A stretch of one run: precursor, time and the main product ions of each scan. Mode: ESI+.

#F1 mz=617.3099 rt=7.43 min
s (> 50 %): 617.3057
m (10–50 %): 167.0685	315.0971	613.4178	613.9169	614.4249	615.4440
w (≤ 10 %): 144.0746	269.1385	291.2219	374.3379	401.2920	437.3297	463.2280	543.2310	561.2363	596.6185	603.7760	612.9387	613.9880	615.3743	615.5784

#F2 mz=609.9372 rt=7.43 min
s (> 50 %): 117.0932	186.1216	215.1440	608.3684
m (10–50 %): 81.0314	85.1018	101.0959	197.1123	233.1710	244.1670	265.1116	295.2220	332.2383	419.2155	463.2490	487.3288	563.3824	564.3794	598.3988	601.4234	605.4335	607.4196

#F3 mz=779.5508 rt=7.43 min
s (> 50 %): 779.5516
w (≤ 10 %): 201.0099	310.6741	375.2444	431.2108	504.5043	507.5188	521.2397	569.4250	612.4474	688.8493	708.4047	710.2964	710.4754	771.4819	772.4600	775.4668	776.4618	776.5286	776.6088	776.9921	777.5178

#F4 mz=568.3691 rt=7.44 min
s (> 50 %): 568.3690
m (10–50 %): 226.9523	565.3495
w (≤ 10 %): 90.9800	156.0986	186.9123	215.1447	229.1411	272.9077	299.2955	301.1655	311.2019	384.9832	456.1419	499.3846	505.0239	532.2014	545.3671	545.8624	562.6624	565.8744	566.3415

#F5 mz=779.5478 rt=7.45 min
s (> 50 %): 779.5498
m (10–50 %): 337.1050	776.4720	776.5475
w (≤ 10 %): 149.0584	262.1197	319.2153	409.3575	419.3335	428.2134	451.2419	621.4063	708.9642	743.8005	751.4340	763.0273	766.7242	775.4609	775.7556	776.9590	777.4800	777.9519

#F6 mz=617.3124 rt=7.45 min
s (> 50 %): 613.9191	617.3052
m (10–50 %): 315.0990	613.4219	614.4235	615.3890	615.4230	615.4720
w (≤ 10 %): 121.0272	133.0880	144.0761	279.1806	290.1508	324.0788	328.2906	389.1798	397.9240	412.8537	561.2415	576.5186	605.8969	614.3552

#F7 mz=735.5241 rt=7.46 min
s (> 50 %): 735.5304
w (≤ 10 %): 200.9518	216.9145	277.0754	283.1079	305.2527	353.2111	419.3709	421.2379	617.3152	634.6503	641.7331	707.4085	729.4347	731.4384	731.5172	732.4774	732.5766	732.9584	733.3081	733.5050	733.5720

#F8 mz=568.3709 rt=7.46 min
s (> 50 %): 568.3691
m (10–50 %): 545.3676
w (≤ 10 %): 87.0453	117.0936	135.0056	158.9436	177.1213	195.1340	226.9513	250.1555	301.1719	362.9251	430.9128	511.2975	532.3135	532.3568	545.8604	565.3842	565.4290	565.5848	565.8868	566.3892

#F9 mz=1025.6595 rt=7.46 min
s (> 50 %): 1025.6655
w (≤ 10 %): 87.0444	129.0555	203.1773	226.9553	261.1722	333.7081	381.7251	434.9050	479.2417	666.3000	669.9377	707.8654	912.7491	921.6722	922.6208	979.6574	980.6786	982.2607	1020.9242	1021.5988	1023.6564

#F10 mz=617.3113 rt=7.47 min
s (> 50 %): 613.9207	617.3028
m (10–50 %): 259.0342	269.1394	613.4235	614.4191	615.4421
w (≤ 10 %): 86.0950	125.0643	183.2075	202.9655	258.1199	301.2144	315.0932	349.2573	389.1691	515.0608	515.2137	612.9075	613.3350	614.0011	615.6180

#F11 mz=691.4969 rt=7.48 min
s (> 50 %): 691.4976
w (≤ 10 %): 85.1024	115.0717	211.1395	226.9494	337.1090	381.0987	403.1469	420.9024	446.3192	545.2505	555.4011	556.8690	633.8378	666.1240	670.4243	685.4384	688.3596	688.4227	689.3610	689.4276	689.4860

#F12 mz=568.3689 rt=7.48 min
s (> 50 %): 568.3729
m (10–50 %): 565.3502
w (≤ 10 %): 87.0446	90.9772	111.0791	157.1053	185.1143	204.9251	215.1553	226.9478	258.1729	291.8270	362.9256	419.2393	430.9135	493.9622	531.3110	531.7993	565.8559	565.8865	566.3376	566.3837

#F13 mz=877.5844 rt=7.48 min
s (> 50 %): 877.5879
w (≤ 10 %): 113.0568	158.9693	226.9496	273.2516	334.9489	365.1326	367.2130	372.3300	391.3336	411.2265	422.0571	526.8369	559.0651	559.3819	707.4677	753.4988	795.4676	844.1071	874.5690	874.6279	875.4735

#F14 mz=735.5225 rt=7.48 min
s (> 50 %): 735.5212
m (10–50 %): 226.9457	421.2275	598.3784	612.4508	625.2609	731.4424	732.4654	733.4351
w (≤ 10 %): 124.9988	166.0262	291.2305	352.9068	437.2159	527.3693	636.3223	655.2420	699.4719	710.8080	727.2427	731.2585	733.9318

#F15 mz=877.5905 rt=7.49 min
s (> 50 %): 877.5898
w (≤ 10 %): 117.0997	217.1046	226.9490	307.0910	309.2816	310.2927	365.1307	575.4359	595.3304	658.2098	663.0901	696.9901	745.8257	806.3679	816.5712	839.4991	873.6329	874.5300	874.7203	875.5663	875.8917

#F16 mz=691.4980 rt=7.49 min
s (> 50 %): 691.4966
w (≤ 10 %): 85.1014	133.0858	158.9634	169.0257	175.0373	186.9102	221.1428	226.9520	331.1636	391.2387	446.3065	517.7432	571.3125	663.3965	665.4380	685.4324	685.9340	686.4420	687.4508	688.4198	689.4622

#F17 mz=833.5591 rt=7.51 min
s (> 50 %): 833.5596
w (≤ 10 %): 184.0714	218.9199	226.9459	234.1905	310.2852	313.1732	416.2710	551.3103	562.6458	566.3352	648.1647	702.8655	739.4836	829.5710	829.6210	830.4824	830.5976	831.4732	831.5258	831.6273	831.9550

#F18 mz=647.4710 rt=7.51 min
s (> 50 %): 647.4718
m (10–50 %): 337.1040
w (≤ 10 %): 81.0252	89.0570	202.9934	250.1395	338.1085	445.3092	457.2146	474.2285	477.1020	484.4429	507.7578	545.3638	569.3780	574.8892	612.9141	635.3911	640.8461	641.9188	645.4479	645.9008

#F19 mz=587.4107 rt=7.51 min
s (> 50 %): 587.4067
m (10–50 %): 233.1748	360.2788	367.1113	553.8165	585.4206	585.4650
w (≤ 10 %): 89.0599	113.0542	129.0938	131.9930	149.0583	161.0952	193.0927	271.2648	347.0812	397.2180	475.4161	566.6755	572.4877	575.3846	585.3644

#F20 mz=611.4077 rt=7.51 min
s (> 50 %): 611.4072
m (10–50 %): 608.3756	608.8719	609.3647	609.8486
w (≤ 10 %): 99.0824	115.0780	117.0816	200.9509	257.2087	277.1520	313.2003	367.1328	402.2881	447.2924	489.3438	553.3208	575.8442	588.9698	597.2502	609.4984	609.7019

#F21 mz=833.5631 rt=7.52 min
s (> 50 %): 833.5572
w (≤ 10 %): 133.0846	183.1231	184.0732	240.1656	292.9669	309.2866	401.2501	560.3296	568.3740	633.7859	709.2581	762.5515	776.3587	807.2070	829.5173	829.6028	830.0295	830.5649	830.9802	831.5356	831.5927

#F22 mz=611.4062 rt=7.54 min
s (> 50 %): 611.4069
m (10–50 %): 608.3733	608.8750
w (≤ 10 %): 101.0947	115.0769	117.0953	185.1097	186.9144	215.1480	216.1484	314.2079	367.1203	445.2881	477.3448	515.3419	521.2380	575.3349	575.8383	608.4316	609.2423	609.3536	609.8705

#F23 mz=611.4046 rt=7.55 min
s (> 50 %): 611.4070
m (10–50 %): 608.3751	608.8694	609.3699
w (≤ 10 %): 81.0300	115.0748	267.1760	274.1921	311.1907	387.2399	445.3134	447.2832	489.3470	510.9623	575.3370	575.8358	577.3915	581.3908	608.7971	609.4271	609.7371	609.8381

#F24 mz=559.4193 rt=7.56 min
s (> 50 %): 559.4203
w (≤ 10 %): 85.0282	87.0433	105.9077	133.0854	147.0475	157.1049	203.0548	207.1315	209.1581	227.1718	261.1150	264.9278	301.2057	320.2584	325.1975	352.8877	357.2636	376.0916	431.9012	553.3573	557.1061

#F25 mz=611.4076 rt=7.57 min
s (> 50 %): 611.4070
m (10–50 %): 608.3702	608.8757	609.3651
w (≤ 10 %): 185.1152	249.1723	272.1818	315.1660	330.7286	337.0997	391.1679	445.2560	445.3116	446.3209	451.1591	471.3438	505.3146	575.3416	575.8329	603.8760	607.8749	609.2730

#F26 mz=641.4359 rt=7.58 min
s (> 50 %): 641.4353
w (≤ 10 %): 99.0792	117.0905	244.1692	273.1889	325.2003	326.2011	337.1011	390.6938	463.1542	473.5720	487.3472	505.8460	513.7353	549.3781	604.3895	605.4028	621.4176	630.9542	635.7152	638.9587	639.4752

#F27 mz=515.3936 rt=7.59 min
s (> 50 %): 515.3892
w (≤ 10 %): 85.1029	128.9526	165.0890	207.1382	226.9552	244.8665	249.1593	257.1315	261.1236	263.0630	265.9432	300.2001	322.2219	325.2018	337.0998	386.2123	410.3780	445.2608	475.8334	509.3281	513.3483

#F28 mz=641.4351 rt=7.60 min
s (> 50 %): 641.4346
w (≤ 10 %): 81.0352	117.0921	175.1343	186.1222	199.1024	233.1760	244.1639	273.1941	283.2615	325.1967	326.2035	337.1040	338.1062	575.3457	621.7231	630.4256	630.9423	638.9455	638.9922	639.4111	639.4616

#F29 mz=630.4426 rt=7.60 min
s (> 50 %): 117.0924	186.1219
m (10–50 %): 81.0317	89.0613	175.1338	215.1447	233.1776	244.1714	349.1922	367.1110	389.2455	489.3474	533.3624	597.3480	597.8401	603.4109	619.4017	619.8903	620.4023	621.4350	627.4246	627.9290

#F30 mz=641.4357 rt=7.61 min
s (> 50 %): 641.4366
w (≤ 10 %): 81.0315	117.0908	175.1328	186.1227	215.1469	233.1729	244.1645	255.1579	273.1837	302.7128	325.2017	326.2059	337.1088	338.1101	575.8155	630.4415	630.9425	631.9437	638.9615	639.4560	639.7349

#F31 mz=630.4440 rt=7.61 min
s (> 50 %): 117.0908	175.1334	186.1232
m (10–50 %): 81.0297	99.0779	215.1458	233.1771	244.1594	273.1916	291.2120	331.2126	389.2512	446.2941	489.3353	545.3639	597.3501	597.8481	598.3458	619.4027	619.8842	621.4097	628.4490

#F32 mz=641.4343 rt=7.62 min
s (> 50 %): 641.4351
w (≤ 10 %): 117.0921	118.0897	175.1316	186.1208	215.1454	226.9513	233.1769	235.7432	244.1602	325.2012	337.1050	389.2536	605.4111	621.4200	630.4481	630.9609	638.3687	638.6096	638.9501	639.3835	639.4553

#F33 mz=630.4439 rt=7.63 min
s (> 50 %): 117.0908	186.1234
m (10–50 %): 99.0795	157.1043	175.1344	215.1442	233.1763	244.1666	264.1871	273.1841	389.2534	503.3288	597.3654	597.8596	619.8856	621.4158	622.4265	627.3544	627.4319	627.9188	628.4050	630.4359

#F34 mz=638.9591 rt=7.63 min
s (> 50 %): 117.0919	175.1313	215.1426	244.1659	273.1904	325.1967	637.3934
m (10–50 %): 115.0762	157.1054	186.1201	201.0165	226.9524	309.2746	311.2238	326.1909	360.2574	447.2959	503.3157	563.3752	621.4284	635.4722	635.8301

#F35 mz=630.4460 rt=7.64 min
s (> 50 %): 117.0909	175.1320	186.1236	215.1437
m (10–50 %): 81.0320	101.0932	118.0954	233.1751	235.1571	255.1539	273.1847	302.2075	331.2076	447.3032	505.3311	563.3882	597.3525	619.3951	621.4308	627.3773	627.4409	627.9122

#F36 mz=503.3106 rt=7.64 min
s (> 50 %): 503.3096
m (10–50 %): 243.0369	373.1706	429.2343	501.3679
w (≤ 10 %): 86.1068	157.1190	159.0153	215.1272	227.1363	254.8970	261.0783	273.1057	300.1553	309.2761	317.1131	337.0722	372.8534	374.1788	480.2719	500.3473	501.2729

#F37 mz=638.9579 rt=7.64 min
s (> 50 %): 117.0922	186.1230	215.1487	244.1702	325.1994	638.9611
m (10–50 %): 81.0325	85.0994	157.1207	175.1348	233.1759	326.2057	331.2381	337.1002	360.2514	389.2469	487.3248	563.3721	564.3980	621.4323	636.4421	637.3912

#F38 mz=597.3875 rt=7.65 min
s (> 50 %): 597.3900
w (≤ 10 %): 87.0453	101.0572	133.0906	145.0824	213.1519	243.1474	331.1757	345.2312	439.3008	443.3253	445.2726	504.3308	516.2192	531.3106	546.3198	574.3967	574.8846	594.8494	594.9117	595.3102	595.3962

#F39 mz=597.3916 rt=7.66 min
s (> 50 %): 597.3903
w (≤ 10 %): 87.0406	117.0926	133.0871	142.9503	182.9853	215.1423	358.2326	370.7511	389.2586	462.3204	548.0960	560.3309	574.3886	574.9310	586.9195	587.9594	590.4884	593.0078	594.3790	594.9257	595.4012

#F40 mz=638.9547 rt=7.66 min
s (> 50 %): 117.0900	186.1228	273.1871	325.1992
m (10–50 %): 99.0795	118.0938	175.1312	215.1455	233.1761	244.1662	245.1765	302.2097	326.2101	331.2133	337.0998	389.2576	447.2914	505.3378	621.4109	630.9460	635.4389	637.3860

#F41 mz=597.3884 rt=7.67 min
s (> 50 %): 597.3879
w (≤ 10 %): 81.0313	87.0438	99.1150	156.0994	175.0304	175.1087	175.1373	183.2030	185.1073	200.1194	258.1635	261.9146	269.1728	273.1899	460.5593	533.3337	546.3448	561.3795	574.3865	575.3821	595.4169

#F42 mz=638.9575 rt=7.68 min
s (> 50 %): 117.0919	186.1224	337.1093
m (10–50 %): 81.0347	99.0821	110.1429	175.1330	250.1515	255.1576	325.1942	326.2063	447.2979	505.3321	506.3387	603.1183	619.4751	630.4416	630.9480	635.4106	637.3920	637.4462	638.9538

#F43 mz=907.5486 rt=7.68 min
s (> 50 %): 907.5477
w (≤ 10 %): 103.0543	133.1023	200.9488	226.9488	291.2281	371.0092	372.8482	399.1407	445.3133	448.4834	459.2092	471.1660	478.7923	531.3033	571.0396	634.8443	741.9362	853.5137	903.5351	904.1933	905.6036

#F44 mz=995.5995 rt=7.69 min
s (> 50 %): 995.6041
w (≤ 10 %): 165.0595	200.9616	208.1846	208.9505	234.0764	357.2639	417.1463	430.9203	445.3183	503.2315	533.3549	657.7922	727.9482	802.0220	809.7509	855.0496	884.8903	903.5288	991.2242	991.6018	991.7129

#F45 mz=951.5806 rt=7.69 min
s (> 50 %): 951.5795
w (≤ 10 %): 90.9764	200.9532	374.8506	375.2403	401.2964	423.3044	430.9177	445.3130	464.9261	519.2505	583.0958	596.5550	909.0554	931.7349	947.2631	947.6326	948.2468	949.5457	949.5884	949.6434	950.0280

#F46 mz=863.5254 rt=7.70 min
s (> 50 %): 863.5250
w (≤ 10 %): 121.0953	177.1105	211.0671	226.9521	227.0070	247.2002	313.2317	320.9533	445.3061	460.3711	489.3514	504.2496	565.3686	656.4811	667.4952	859.5416	859.6327	860.5562	861.0284	861.5248	861.5881

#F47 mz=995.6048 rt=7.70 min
s (> 50 %): 995.5991
w (≤ 10 %): 140.0751	195.1210	226.9477	229.2121	317.2001	429.9557	445.3178	489.3335	495.3538	515.8859	613.3600	705.3503	785.9799	859.9940	899.4171	910.2679	972.5474	977.9047	991.9495	993.5940	993.7036

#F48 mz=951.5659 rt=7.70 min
s (> 50 %): 951.5718
w (≤ 10 %): 149.0977	191.1118	226.9538	272.9142	300.0162	337.1032	359.8407	418.8088	419.8188	436.9616	445.3045	445.3324	446.3224	530.2491	533.2158	547.2053	551.3348	580.8111	679.3378	947.8914	949.6492

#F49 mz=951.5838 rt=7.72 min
s (> 50 %): 951.5775
w (≤ 10 %): 143.0822	177.1153	185.1996	226.9606	286.8345	401.2864	402.2914	503.2360	533.3668	534.3660	547.2583	807.2260	947.5726	947.6371	948.0900	949.4741	949.5447	949.5850	949.6334	949.6879	950.0339

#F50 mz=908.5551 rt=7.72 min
s (> 50 %): 908.5571
w (≤ 10 %): 85.1019	125.0021	133.0729	226.1765	226.9498	288.3063	346.0121	415.2025	445.3188	489.3420	533.3626	696.4745	702.8631	772.8121	775.3582	802.8031	837.6064	839.5338	904.6102	905.6147	906.6251

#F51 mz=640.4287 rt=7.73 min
s (> 50 %): 640.4286
w (≤ 10 %): 81.0277	101.0951	117.0941	157.1017	185.1159	186.1230	214.1356	243.1589	244.1734	325.1988	326.2049	337.1054	338.1026	387.2348	480.4035	487.3730	637.3864	637.9446	638.3926	638.4645	638.5175

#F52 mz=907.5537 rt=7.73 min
s (> 50 %): 907.5505
w (≤ 10 %): 85.0972	217.1516	226.9500	259.0960	310.1703	314.2354	318.8924	362.9294	401.2893	430.9049	436.2992	445.3153	446.3206	460.2046	489.3284	547.2554	591.2596	860.7899	904.6399	905.5681	905.6139

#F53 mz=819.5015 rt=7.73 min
s (> 50 %): 819.5010
w (≤ 10 %): 81.0749	90.9688	125.0020	161.1317	162.9899	186.1191	226.9499	228.9895	287.9583	379.0334	380.7522	401.2804	415.1891	428.3179	447.9335	483.3063	505.3442	815.4274	816.4888	817.0076	817.5215

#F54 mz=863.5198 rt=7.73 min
s (> 50 %): 863.5285
w (≤ 10 %): 115.0535	124.9939	133.0850	226.9507	339.2653	357.2585	401.2851	415.1903	416.1885	427.3062	445.3167	459.2044	486.8346	551.3286	551.3986	575.3333	701.4600	707.4933	818.0892	860.0162	861.5782

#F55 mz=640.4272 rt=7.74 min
s (> 50 %): 640.4274
w (≤ 10 %): 115.0775	132.1197	133.0854	157.1072	175.1324	185.1136	214.1347	216.9222	226.9470	243.1616	325.2033	337.1042	366.8340	387.2329	446.2857	447.2915	597.8765	637.4009	637.9272	638.3714	638.4448

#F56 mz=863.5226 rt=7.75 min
s (> 50 %): 863.5218
w (≤ 10 %): 81.0331	184.8873	200.9504	254.9012	294.9014	294.9732	309.1963	366.2279	390.8776	401.2844	430.9111	445.3110	459.1949	547.2630	591.2944	653.4401	859.5258	859.8013	860.0656	860.5875	861.5830

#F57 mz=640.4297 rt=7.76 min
s (> 50 %): 640.4279
w (≤ 10 %): 115.0752	158.9699	173.1182	175.1329	272.1857	273.1872	325.1974	326.2033	337.1036	427.2590	447.3114	575.3346	604.2020	604.3530	604.4072	606.4068	620.3942	637.3768	637.9380	638.4138	638.4601

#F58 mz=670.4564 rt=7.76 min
s (> 50 %): 670.4592
w (≤ 10 %): 90.9748	117.0742	145.1243	213.1074	233.0355	233.1730	273.1921	365.1454	366.1484	531.3002	635.4114	640.4347	661.6649	663.1102	667.3586	667.4625	667.5152	667.9659	668.3455	668.4945	668.5782

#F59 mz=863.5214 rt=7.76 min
s (> 50 %): 863.5246
w (≤ 10 %): 83.0467	184.8875	226.9481	243.1179	287.9662	300.0922	357.2581	366.1358	377.0950	401.2946	415.1822	460.2839	537.8226	661.2447	701.2905	739.5251	822.5773	860.1926	860.5469	861.5458	861.5944

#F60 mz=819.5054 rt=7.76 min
s (> 50 %): 819.4980
w (≤ 10 %): 180.0970	184.0674	185.1999	218.9237	226.9460	351.2632	357.2559	415.1833	456.2732	482.2784	503.2469	594.8547	597.3470	688.4178	796.1920	815.5344	816.6240	816.9699	817.3419	817.4741	817.5735

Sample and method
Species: Homo sapiens
Instrument: maXis
Material: feces
Title: Danone fermentation study
Tags: fecal, fermentation, fermented foods
